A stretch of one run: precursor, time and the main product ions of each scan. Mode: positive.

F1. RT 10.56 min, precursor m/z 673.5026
    91.054[17]
    117.090[24]
    119.083[43]
    120.086[16]
    133.085[15]
    232.139[18]
    239.237[16]
    284.342[15]
    385.301[17]
    573.397[16]
    637.503[16]
    656.504[23]
    671.487[19]
    673.502[100]

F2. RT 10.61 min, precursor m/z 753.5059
    81.072[9]
    86.097[15]
    101.068[19]
    102.072[8]
    122.065[8]
    129.095[7]
    131.029[6]
    146.980[16]
    164.007[8]
    175.153[6]
    184.073[100]
    387.292[7]
    506.082[6]
    697.471[12]

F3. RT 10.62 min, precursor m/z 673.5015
    87.040[16]
    91.054[8]
    119.084[38]
    120.089[11]
    227.123[9]
    249.274[8]
    281.239[9]
    335.216[15]
    520.443[8]
    534.377[10]
    573.409[9]
    618.873[8]
    671.504[10]
    673.499[100]

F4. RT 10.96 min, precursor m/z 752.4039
    117.093[22]
    146.982[24]
    164.009[24]
    184.073[46]
    200.117[20]
    392.277[18]
    395.176[17]
    466.318[17]
    694.335[22]
    709.381[100]
    710.381[62]
    710.495[18]
    711.380[74]
    712.377[47]

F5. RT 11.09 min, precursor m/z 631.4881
    89.062[16]
    123.124[21]
    133.025[17]
    220.817[21]
    233.136[19]
    248.788[17]
    284.278[17]
    291.193[18]
    320.226[17]
    324.908[16]
    485.266[18]
    623.030[17]
    629.474[100]
    631.483[70]

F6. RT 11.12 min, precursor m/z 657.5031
    101.059[16]
    117.088[12]
    175.143[12]
    177.108[12]
    211.110[16]
    269.252[12]
    288.192[11]
    308.362[11]
    339.281[15]
    345.227[12]
    646.891[11]
    652.647[16]
    655.487[100]
    657.504[69]

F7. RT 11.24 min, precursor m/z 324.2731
    99.013[19]
    100.018[9]
    112.020[20]
    123.016[9]
    131.091[8]
    140.054[11]
    164.075[13]
    182.098[9]
    187.092[8]
    199.140[10]
    229.172[10]
    287.027[9]
    297.140[9]
    324.272[100]

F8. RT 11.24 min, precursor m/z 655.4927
    121.098[31]
    147.121[15]
    205.160[14]
    261.223[15]
    264.916[17]
    273.185[15]
    335.143[14]
    335.258[13]
    339.292[19]
    340.302[14]
    349.218[14]
    617.482[14]
    641.515[15]
    655.492[100]

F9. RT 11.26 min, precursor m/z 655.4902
    90.972[12]
    107.083[14]
    127.086[13]
    165.084[12]
    188.033[12]
    251.189[11]
    261.219[12]
    264.258[12]
    301.217[13]
    317.214[16]
    341.283[14]
    375.243[11]
    653.511[12]
    655.492[100]

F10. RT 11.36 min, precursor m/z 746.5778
    86.102[17]
    184.074[71]
    195.004[27]
    213.132[15]
    233.031[21]
    381.088[18]
    603.544[22]
    604.539[31]
    605.561[41]
    606.554[17]
    709.383[100]
    710.389[20]
    743.615[20]
    744.599[16]

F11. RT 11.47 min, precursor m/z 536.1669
    147.066[34]
    149.051[26]
    225.044[26]
    262.251[31]
    264.270[28]
    281.052[63]
    281.293[35]
    282.282[98]
    283.283[31]
    299.062[100]
    300.063[40]
    301.060[24]
    344.973[30]
    415.042[31]

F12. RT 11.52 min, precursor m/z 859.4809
    111.046[32]
    119.084[53]
    197.105[19]
    226.958[17]
    295.118[23]
    413.216[23]
    415.218[20]
    416.217[24]
    427.254[100]
    428.255[42]
    540.282[29]
    573.307[30]
    574.316[23]
    842.446[22]

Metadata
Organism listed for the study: Homo sapiens
Instrument: maXis
Preparation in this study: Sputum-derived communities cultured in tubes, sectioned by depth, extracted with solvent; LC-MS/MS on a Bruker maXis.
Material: sputum culture section
Dataset: 3D WinCF Tubes
Tags: cystic fibrosis
Repository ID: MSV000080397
